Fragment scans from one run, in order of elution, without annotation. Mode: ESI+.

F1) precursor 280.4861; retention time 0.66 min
136.0749 (100),
84.0804 (49),
129.1010 (44),
130.0854 (21),
119.0488 (18),
147.1126 (17),
110.0702 (13),
91.0536 (13),
113.0700 (12),
137.0768 (8),
141.1026 (7),
139.0870 (7),
111.0896 (6),
186.1240 (6),
167.0886 (5),
191.0816 (5),
208.1086 (5),
169.0948 (4),
72.0816 (4),
195.1135 (4),
226.1187 (4),
165.1010 (4),
181.0973 (4),
265.1551 (4),
131.0877 (3),
180.1151 (3),
101.1099 (3),
85.0843 (3)

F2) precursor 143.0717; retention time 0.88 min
115.0534 (100),
143.0717 (76),
117.0573 (44),
91.0537 (33),
118.0635 (17),
116.0571 (14),
89.0372 (8),
128.0477 (8),
141.0565 (7),
103.0535 (6),
127.0527 (5),
140.0497 (5),
90.0463 (4),
129.0537 (3),
126.0429 (2),
102.0453 (2),
134.0598 (2),
104.0499 (2),
131.0501 (1)

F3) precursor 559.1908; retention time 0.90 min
188.0697 (100),
205.0962 (28),
189.0730 (13),
146.0591 (11),
159.0907 (4),
206.0996 (4),
144.0797 (2),
132.0796 (1),
163.0380 (1),
147.0624 (1),
190.0754 (1)

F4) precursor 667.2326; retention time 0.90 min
188.0697 (100),
205.0959 (32),
189.0732 (13),
146.0597 (8),
206.0981 (4),
159.0901 (3),
144.0801 (2),
147.0633 (1),
132.0796 (1)

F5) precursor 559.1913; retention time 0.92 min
188.0696 (100),
205.0961 (27),
189.0729 (13),
146.0588 (11),
159.0907 (4),
206.0993 (4),
144.0796 (2),
132.0798 (1),
147.0621 (1),
163.0379 (1)

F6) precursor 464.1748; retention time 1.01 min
163.0384 (100),
228.0312 (51),
270.0431 (15),
145.0503 (9),
165.0550 (8),
164.0422 (8),
229.0324 (7),
188.0677 (7),
115.0377 (6),
164.0707 (6),
162.0292 (6),
137.0615 (5),
230.0310 (5),
444.1004 (5),
127.0388 (5),
136.0762 (4),
462.1038 (3),
153.0505 (3),
108.0132 (3),
107.0494 (3),
105.9956 (3),
110.0263 (3),
73.0277 (3),
97.0275 (3),
129.0999 (3),
189.0529 (3)

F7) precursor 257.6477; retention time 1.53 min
170.0581 (100),
144.0789 (56),
188.0681 (29),
142.0645 (25),
123.0439 (22),
112.1101 (8),
145.0786 (7),
120.0821 (7),
110.0714 (6),
112.0856 (5),
140.0440 (4)

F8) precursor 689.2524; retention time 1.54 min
217.0956 (100),
144.0795 (97),
218.0988 (17),
145.0824 (11),
147.0422 (4),
293.0979 (1),
173.1059 (1),
171.0902 (1),
132.0810 (1),
143.0710 (1)

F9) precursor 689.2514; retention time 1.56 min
217.0957 (100),
144.0794 (89),
218.0995 (15),
145.0817 (9),
147.0435 (6),
171.0895 (2),
293.0992 (2),
173.1051 (1),
328.0563 (1),
346.0715 (1),
489.1457 (1)

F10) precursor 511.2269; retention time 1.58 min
144.0794 (100),
217.0953 (68),
147.0425 (28),
293.1472 (18),
145.0827 (12),
218.0989 (10),
219.1108 (4),
120.0799 (4),
147.1112 (3),
148.0466 (3),
191.1169 (3),
294.1505 (2),
171.0912 (2),
201.0831 (2),
230.1142 (2),
173.0929 (1),
161.0923 (1),
167.0347 (1),
348.1533 (1),
143.0704 (1)

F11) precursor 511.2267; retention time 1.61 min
144.0797 (100),
217.0958 (67),
147.0431 (14),
145.0829 (12),
218.0997 (9),
293.1482 (8),
120.0801 (6),
219.1086 (5),
191.1159 (4),
201.0873 (3),
217.1543 (3),
167.0328 (2),
173.0993 (2),
348.1540 (2),
171.0921 (2),
147.1122 (2),
130.0659 (2),
151.0724 (2),
148.0484 (1),
155.0803 (1),
161.0884 (1),
192.1187 (1),
183.0753 (1),
294.1533 (1),
121.0846 (1),
188.0661 (1)

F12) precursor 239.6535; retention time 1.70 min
120.0790 (100),
84.0805 (38),
103.0524 (28),
129.1004 (25),
121.0826 (6),
218.1500 (6),
104.0592 (5)

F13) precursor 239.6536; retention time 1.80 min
120.0798 (100),
103.0530 (38),
129.1014 (27),
84.0809 (22),
121.0832 (9),
201.1215 (7),
218.1485 (5),
86.0977 (5),
93.0682 (3),
104.0557 (3),
147.1113 (2),
130.0857 (2),
91.0516 (2),
130.1014 (2),
101.1059 (2),
184.0964 (1),
95.0486 (1),
69.0698 (1),
110.0721 (1),
111.0932 (1),
118.0656 (1)

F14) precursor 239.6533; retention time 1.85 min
120.0796 (100),
103.0534 (31),
129.1010 (28),
84.0804 (27),
121.0828 (6),
201.1204 (6),
218.1475 (6),
86.0979 (4),
93.0693 (3),
104.0558 (2),
130.0847 (2),
91.0538 (2),
147.1095 (2),
130.1030 (2),
85.0826 (2),
105.0449 (2),
119.0711 (1),
101.1074 (1),
69.0713 (1),
208.1310 (1),
95.0470 (1),
111.0889 (1)

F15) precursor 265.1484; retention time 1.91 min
177.0531 (100),
145.0268 (86),
149.0580 (19),
117.0322 (19),
178.0563 (8),
146.0298 (8),
123.0428 (7),
134.0349 (3),
89.0380 (2),
222.1109 (2),
150.0622 (2),
135.0412 (2),
118.0353 (1),
179.0584 (1)

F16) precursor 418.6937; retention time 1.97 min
222.1101 (100),
123.0425 (47),
293.1855 (32),
129.1355 (31),
179.0147 (22),
130.0485 (20),
223.1125 (16),
278.0806 (13),
163.0387 (12),
254.0842 (12),
112.1104 (12),
195.0082 (9),
84.0414 (9),
381.1791 (8),
165.0523 (8),
349.1615 (8),
323.1433 (8),
381.6832 (7),
271.0580 (7),
124.0453 (7),
325.1595 (7),
367.2643 (6),
294.1823 (6),
199.0649 (6),
398.1345 (6),
197.0242 (6),
155.1152 (5),
195.0973 (5)

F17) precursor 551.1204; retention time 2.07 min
163.0375 (100),
429.0687 (19),
411.0549 (15),
287.0886 (12),
164.0408 (8),
135.0424 (6),
231.0158 (6),
273.0256 (6),
323.0407 (5),
393.0455 (5),
387.0589 (5),
145.0268 (5),
430.0735 (5),
249.0269 (4),
129.0995 (4),
412.0606 (4),
405.0696 (4),
447.0832 (4),
374.0746 (3),
151.0373 (3),
341.0534 (3),
288.0915 (2),
237.0054 (2),
181.0482 (2),
213.0054 (2),
369.0491 (2),
423.0811 (2),
117.0326 (2)

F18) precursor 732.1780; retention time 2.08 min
377.0817 (100),
378.0851 (17),
163.0378 (13),
164.0406 (4),
379.0868 (3),
215.0504 (2),
165.0422 (2),
359.0706 (2),
356.1023 (1)

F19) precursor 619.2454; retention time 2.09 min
540.0016 (100),
265.1526 (88),
163.0372 (65),
477.9854 (40),
558.0117 (34),
166.0849 (30),
475.9903 (24),
529.2993 (20),
455.9835 (19),
393.9680 (18),
367.2682 (16),
413.9740 (15),
266.1552 (14),
415.9681 (13),
293.1836 (11),
72.0811 (10),
331.9513 (8),
541.0060 (8),
351.9564 (8),
530.3036 (7),
164.0410 (6),
457.9791 (6),
289.9410 (6),
222.1106 (6),
395.9605 (6),
353.9500 (5),
129.1373 (4),
120.0801 (4)

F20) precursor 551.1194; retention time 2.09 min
163.0376 (100),
429.0663 (21),
411.0580 (14),
164.0405 (13),
287.0868 (11),
393.0448 (8),
405.0673 (8),
135.0435 (7),
145.0262 (6),
255.0170 (4),
231.0143 (4),
387.0568 (4),
374.0747 (4),
430.0722 (4),
447.0782 (4),
412.0671 (3),
273.0242 (3),
267.0360 (3),
136.0726 (3),
249.0281 (3),
117.0321 (2),
349.0540 (2),
129.1007 (2),
367.0282 (2),
369.0466 (2),
213.0037 (2),
375.0350 (2),
203.0207 (2)

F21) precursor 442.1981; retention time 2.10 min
163.0377 (100),
222.1096 (23),
293.1823 (21),
367.2688 (16),
129.1369 (10),
164.0402 (9),
145.0278 (8),
294.0588 (7),
220.0944 (7),
135.0429 (6),
123.0445 (5),
223.1141 (5),
265.1563 (4),
162.0522 (4),
294.1869 (3),
368.2739 (3),
112.1090 (3),
250.0668 (3),
165.0543 (2),
291.1705 (2),
86.0951 (2),
273.0270 (1),
185.1599 (1),
146.0272 (1),
208.0582 (1),
348.2203 (1)

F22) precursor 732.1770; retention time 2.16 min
377.0816 (100),
163.0372 (19),
378.0851 (17),
164.0409 (5),
215.0499 (3),
359.0731 (3),
197.0390 (2),
379.0873 (2),
429.0655 (2),
165.0429 (2),
185.0193 (1)

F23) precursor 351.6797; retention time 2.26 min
163.0372 (100),
135.0422 (16),
145.0266 (11),
136.0747 (7),
117.0315 (6),
156.0748 (5),
164.0403 (4),
129.1006 (3),
84.0806 (2),
110.0701 (2),
147.1119 (2),
130.0847 (1),
86.0963 (1),
173.1261 (1)

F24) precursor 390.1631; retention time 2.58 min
222.1094 (100),
179.0133 (70),
123.0419 (60),
310.2083 (28),
130.0476 (20),
278.0811 (20),
165.0525 (18),
84.0436 (17),
366.1797 (16),
293.1821 (14),
254.0812 (14),
252.0655 (12),
236.1262 (12),
223.1131 (11),
155.1158 (11),
180.0157 (8),
195.0090 (7),
203.0132 (7),
349.1534 (7),
221.0240 (6),
292.0964 (6),
336.1876 (6),
163.0356 (6),
311.2132 (5),
124.0452 (5),
129.0992 (5),
181.0092 (5),
100.0747 (4)

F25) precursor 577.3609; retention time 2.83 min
271.0549 (100),
129.0994 (15),
272.0581 (14),
219.1454 (14),
218.1458 (14),
247.1392 (13),
577.3609 (8),
120.0781 (6),
242.1821 (4),
331.2271 (3),
287.0864 (3),
201.1197 (3),
248.1423 (2),
220.1493 (2),
86.0953 (2),
233.1604 (2),
478.2942 (2),
273.0604 (1),
84.0797 (1),
433.1053 (1),
360.2205 (1)

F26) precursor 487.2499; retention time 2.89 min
147.0408 (100),
173.1249 (39),
293.0962 (31),
156.0736 (20),
136.0723 (14),
201.1188 (9),
200.0988 (8),
110.0682 (7),
148.0440 (6),
129.0995 (6),
269.1554 (4),
271.1352 (4),
101.0689 (4),
292.1230 (4),
294.0977 (4),
128.1040 (3),
174.1281 (3),
111.0419 (3),
363.1604 (3),
434.1954 (3),
213.0850 (3),
143.0786 (3),
165.0507 (3),
406.2015 (3),
207.1094 (2),
119.0458 (2),
72.0800 (2),
340.1934 (2)

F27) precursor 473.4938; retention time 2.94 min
147.0407 (100),
293.0962 (22),
187.1408 (13),
129.1002 (11),
148.0440 (10),
183.1448 (8),
86.0951 (7),
385.2136 (6),
414.2743 (6),
425.2042 (5),
102.0525 (5),
357.2181 (5),
253.1600 (4),
294.0981 (4),
84.0427 (4),
222.1073 (4),
470.3001 (4),
136.0728 (4),
70.0647 (4),
226.1137 (4),
262.1466 (4),
272.1299 (4),
84.0796 (3),
119.0468 (3),
209.0872 (3),
321.1523 (3),
175.1147 (3),
87.0539 (3)

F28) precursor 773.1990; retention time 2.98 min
303.0435 (100),
304.0479 (19),
770.4585 (16),
430.2204 (8),
771.4642 (7),
129.0530 (4),
147.0396 (3),
129.0995 (3),
393.1356 (3),
318.1013 (3),
136.0735 (3),
298.1722 (3),
770.3608 (3),
147.0631 (2),
305.0498 (2),
431.2244 (2),
465.0949 (2),
341.2509 (2),
85.0253 (2),
280.1620 (2),
177.0537 (2),
246.1419 (2),
638.4073 (2),
230.0724 (2),
271.0580 (2),
771.3443 (1),
197.1587 (1),
556.1935 (1)

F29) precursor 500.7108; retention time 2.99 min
222.1078 (100),
123.0412 (52),
293.1793 (48),
179.0119 (38),
130.0465 (23),
169.0933 (21),
223.1105 (15),
463.1953 (13),
294.1833 (12),
165.0508 (12),
141.0986 (9),
376.1636 (9),
282.1748 (8),
349.1519 (8),
463.6956 (8),
129.0990 (7),
278.0789 (7),
195.0065 (7),
325.1533 (6),
221.0219 (6),
136.0722 (6),
84.0430 (6),
254.0798 (6),
376.6672 (5),
129.1346 (5),
367.2635 (5),
294.1429 (4),
310.2059 (4)

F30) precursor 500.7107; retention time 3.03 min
159.0879 (100),
177.0507 (65),
157.1298 (33),
170.0561 (27),
400.1889 (21),
323.1057 (19),
175.1146 (15),
130.0619 (14),
132.0769 (13),
86.0948 (13),
160.0913 (12),
244.1026 (9),
129.0992 (9),
145.0244 (9),
400.6890 (9),
227.0756 (8),
371.1971 (7),
158.0883 (7),
300.1598 (7),
428.2181 (7),
229.0883 (7),
185.1248 (6),
270.1177 (6),
445.2430 (6),
257.1558 (5),
199.0812 (5),
222.1072 (4),
178.0545 (4)

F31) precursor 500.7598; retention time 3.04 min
159.0880 (100),
157.1300 (29),
170.0562 (26),
177.0504 (25),
130.0621 (14),
132.0774 (13),
400.1881 (13),
86.0948 (13),
175.1152 (11),
160.0913 (11),
323.1060 (8),
244.1031 (8),
158.0882 (8),
229.0879 (8),
227.0760 (7),
371.1964 (7),
428.2191 (7),
129.0989 (7),
400.6903 (6),
300.1608 (5),
445.2412 (5),
199.0811 (5),
257.1553 (5),
314.1751 (5),
144.0768 (4),
186.0834 (4),
270.1183 (4),
243.1400 (4)

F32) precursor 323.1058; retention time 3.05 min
177.0505 (100),
145.0249 (88),
149.0567 (19),
117.0302 (17),
178.0555 (7),
146.0280 (6),
111.0419 (3),
89.0364 (3),
134.0328 (3),
120.0775 (2),
136.0723 (2),
129.0993 (2),
110.0689 (1),
147.0306 (1),
84.0799 (1),
118.0347 (1),
150.0585 (1),
162.0277 (1)

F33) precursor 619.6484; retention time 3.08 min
446.7257 (100),
539.9942 (61),
447.2273 (52),
346.7069 (39),
425.2055 (37),
470.2628 (31),
110.0687 (30),
503.2680 (22),
489.2701 (21),
360.7036 (21),
477.9789 (20),
583.3441 (18),
558.0052 (18),
447.7284 (17),
619.6500 (16),
555.3485 (15),
347.2086 (15),
389.2133 (14),
262.1458 (12),
475.9838 (12),
410.7350 (12),
393.9638 (12),
503.7685 (12),
86.0945 (11),
489.7724 (10),
426.2094 (10),
319.1444 (10),
415.9632 (10)

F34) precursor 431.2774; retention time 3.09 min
173.1246 (100),
183.1086 (49),
201.1185 (35),
72.0798 (20),
231.1656 (19),
128.1030 (15),
129.0987 (12),
136.0724 (11),
174.1278 (10),
120.0778 (9),
155.1140 (9),
282.1750 (9),
132.0986 (5),
86.0959 (5),
138.0881 (5),
110.0692 (5),
184.1118 (4),
177.0491 (4),
202.1208 (4),
84.0799 (4),
232.1669 (3),
101.0682 (3),
185.1597 (3),
157.0558 (3),
237.1296 (2),
84.0424 (2),
111.0893 (2),
157.0910 (2)

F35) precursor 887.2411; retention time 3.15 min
271.0541 (100),
725.1918 (19),
272.0575 (16),
433.1033 (14),
726.1948 (8),
887.2409 (7),
434.1076 (3),
273.0593 (2),
727.1981 (2)

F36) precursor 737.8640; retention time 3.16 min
230.1078 (100),
737.8634 (58),
120.0779 (11),
231.1121 (11),
217.1272 (10),
213.0823 (8),
245.1223 (8),
129.0989 (7),
664.3331 (7),
271.0535 (6),
346.1665 (5),
566.7734 (5),
457.2684 (5),
216.0914 (5),
562.2399 (4),
684.3918 (4),
171.1070 (4),
199.1035 (4),
729.3531 (4),
70.0643 (4),
329.1759 (4),
415.1779 (4),
567.2760 (3),
133.0567 (3),
664.8352 (3),
493.2426 (3),
609.3174 (3),
609.8170 (3)

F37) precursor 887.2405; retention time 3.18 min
271.0538 (100),
725.1915 (19),
272.0573 (17),
433.1036 (13),
726.1948 (8),
887.2397 (6),
434.1075 (3),
273.0588 (2),
727.1992 (2)

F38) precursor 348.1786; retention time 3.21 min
123.0407 (100),
222.1068 (71),
293.1782 (20),
165.0494 (12),
223.1093 (8),
124.0439 (8),
137.0561 (6),
112.1096 (6),
129.1355 (4),
294.1823 (4),
86.0942 (2),
157.1305 (2),
100.0726 (1),
120.0782 (1),
166.0539 (1),
84.0787 (1),
119.0459 (1),
221.1234 (1)

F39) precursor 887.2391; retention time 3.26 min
271.0535 (100),
725.1904 (19),
272.0570 (19),
433.1028 (17),
887.2386 (9),
726.1937 (8),
434.1060 (4),
273.0594 (2),
727.1962 (2)

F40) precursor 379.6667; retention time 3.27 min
110.0684 (100),
120.0775 (68),
275.1187 (25),
187.1388 (23),
231.1195 (22),
176.1130 (18),
86.0941 (18),
247.1229 (16),
102.0516 (15),
129.0985 (12),
167.0759 (12),
202.1037 (11),
221.1241 (10),
111.0722 (10),
104.0505 (9),
257.1087 (9),
231.0930 (9),
146.0559 (8),
258.0921 (8),
166.0791 (8),
121.0818 (8),
251.1445 (8),
84.0428 (7),
276.1202 (7),
223.1494 (6),
259.0880 (6),
131.0478 (6),
101.0681 (6)

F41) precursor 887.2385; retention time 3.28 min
271.0534 (100),
725.1901 (19),
272.0569 (18),
433.1027 (16),
887.2390 (9),
726.1937 (8),
434.1062 (4),
273.0591 (2),
727.1960 (2)

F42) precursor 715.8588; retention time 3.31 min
157.1290 (100),
185.1230 (43),
172.0663 (43),
243.1017 (35),
356.1826 (28),
314.1386 (21),
86.0942 (20),
715.8582 (18),
677.3530 (17),
299.1633 (16),
144.0723 (14),
313.1417 (13),
183.1433 (13),
399.2238 (12),
624.3025 (12),
311.1626 (12),
427.2187 (11),
623.8016 (11),
228.1272 (10),
129.0622 (10),
158.1316 (10),
707.3516 (10),
382.1973 (9),
226.0757 (9),
300.1215 (8),
678.3521 (8),
300.1596 (8),
530.2878 (7)

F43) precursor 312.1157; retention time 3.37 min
145.0241 (100),
177.0499 (98),
117.0302 (24),
149.0550 (21),
146.0274 (9),
178.0523 (7),
89.0366 (3),
134.0338 (2),
150.0595 (2),
118.0344 (1),
162.0490 (1),
135.0387 (1),
144.0400 (1)

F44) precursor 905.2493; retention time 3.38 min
289.0634 (100),
147.0398 (90),
293.0948 (71),
271.0534 (48),
121.0249 (37),
275.0845 (23),
290.0673 (17),
294.0980 (12),
148.0435 (10),
433.1027 (9),
272.0567 (8),
725.1906 (7),
313.0635 (6),
213.0851 (4),
276.0879 (4),
381.0887 (3),
726.1953 (3),
331.0735 (3),
887.2399 (3),
455.1439 (3),
111.0412 (3),
169.0458 (3),
415.0936 (3),
122.0285 (3),
231.0949 (3),
257.0739 (2),
434.1057 (2),
291.0696 (2)

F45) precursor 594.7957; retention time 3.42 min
287.0469 (100),
288.0504 (16),
486.2422 (12),
129.0981 (8),
539.2429 (8),
594.7949 (8),
120.0771 (6),
486.7461 (5),
136.0714 (4),
450.2536 (4),
84.0788 (4),
425.2028 (3),
70.0641 (3),
376.1841 (3),
487.2468 (3),
209.0863 (3),
226.1134 (3),
86.0939 (3),
540.2448 (3),
227.1035 (3),
183.1432 (2),
243.1362 (2),
102.0516 (2),
115.0824 (2),
504.2750 (2),
289.0514 (2),
321.1472 (2),
112.0834 (2)

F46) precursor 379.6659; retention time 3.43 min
120.0769 (100),
110.0678 (21),
219.1413 (12),
121.0797 (10),
104.0500 (9),
218.1348 (8),
173.1123 (7),
279.1621 (6),
217.1308 (6),
172.1092 (6),
275.1180 (6),
231.1167 (6),
86.0941 (5),
72.0802 (4),
129.0981 (4),
176.1141 (4),
247.1228 (4),
174.1066 (4),
258.0922 (3),
220.1417 (3),
84.0426 (2),
202.0999 (2),
103.0515 (2),
111.0707 (2),
102.0509 (2),
155.0870 (2),
124.1085 (2),
169.1293 (2)

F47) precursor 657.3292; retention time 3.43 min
323.0826 (100),
201.0480 (35),
657.3291 (29),
486.1413 (25),
129.0978 (23),
324.0852 (19),
458.1481 (18),
486.2440 (13),
502.2353 (11),
487.1462 (10),
226.1119 (10),
635.8116 (9),
261.1483 (9),
120.0769 (8),
651.3220 (8),
84.0789 (8),
209.0849 (7),
651.6491 (7),
362.0923 (6),
607.3005 (6),
110.0679 (6),
243.1399 (6),
502.7390 (6),
425.2023 (6),
636.3159 (6),
459.1519 (6),
202.0534 (6),
162.0488 (5)

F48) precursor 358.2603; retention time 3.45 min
86.0942 (100),
199.1752 (39),
245.1789 (21),
227.1690 (9),
132.0962 (7),
87.0968 (6),
145.0254 (6),
177.0492 (4),
120.0759 (4),
200.1783 (4),
129.0959 (3),
246.1817 (2),
136.0699 (2),
202.1015 (2),
159.0595 (2),
117.0331 (2),
153.0495 (2),
163.0328 (2),
114.0893 (1),
123.1145 (1)

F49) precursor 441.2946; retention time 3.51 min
185.1591 (100),
213.1533 (60),
116.0668 (39),
229.1478 (29),
86.0941 (28),
186.1624 (12),
214.1557 (8),
72.0796 (4),
230.1501 (3),
326.2334 (3),
117.0697 (2),
223.1627 (2),
269.1165 (2),
136.0712 (2),
87.0972 (1),
70.0630 (1),
286.1424 (1),
129.0977 (1)

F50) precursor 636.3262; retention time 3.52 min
129.0981 (100),
86.0937 (43),
200.1328 (41),
146.0591 (38),
174.0525 (30),
288.0929 (28),
186.0827 (27),
120.0755 (24),
104.0493 (24),
110.0675 (22),
84.0777 (22),
201.1156 (20),
136.0714 (18),
147.1072 (16),
147.0701 (15),
130.0456 (15),
183.1072 (15),
130.0832 (14),
229.1124 (14),
289.0958 (13),
228.1255 (13),
155.1116 (13),
183.1430 (13),
473.2188 (12),
197.1221 (11),
216.1291 (11),
374.2631 (11),
87.0526 (11)

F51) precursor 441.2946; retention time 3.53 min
185.1591 (100),
213.1533 (53),
116.0668 (39),
86.0939 (29),
229.1475 (24),
186.1620 (12),
214.1559 (7),
230.1515 (4),
72.0793 (4),
136.0709 (4),
326.2350 (3),
87.0970 (2),
129.0985 (2),
269.1169 (2),
117.0699 (2),
120.0764 (2),
223.1614 (2),
70.0645 (1),
286.1413 (1)

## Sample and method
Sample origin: Solanum tuberosum
Instrument: maXis
Preparation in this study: C18 reversed-phase UHPLC on a Bruker maXis Impact, positive polarity, LC-MS and LC-MS/MS.
Run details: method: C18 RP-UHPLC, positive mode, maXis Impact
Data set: Food potato 2018
Accession: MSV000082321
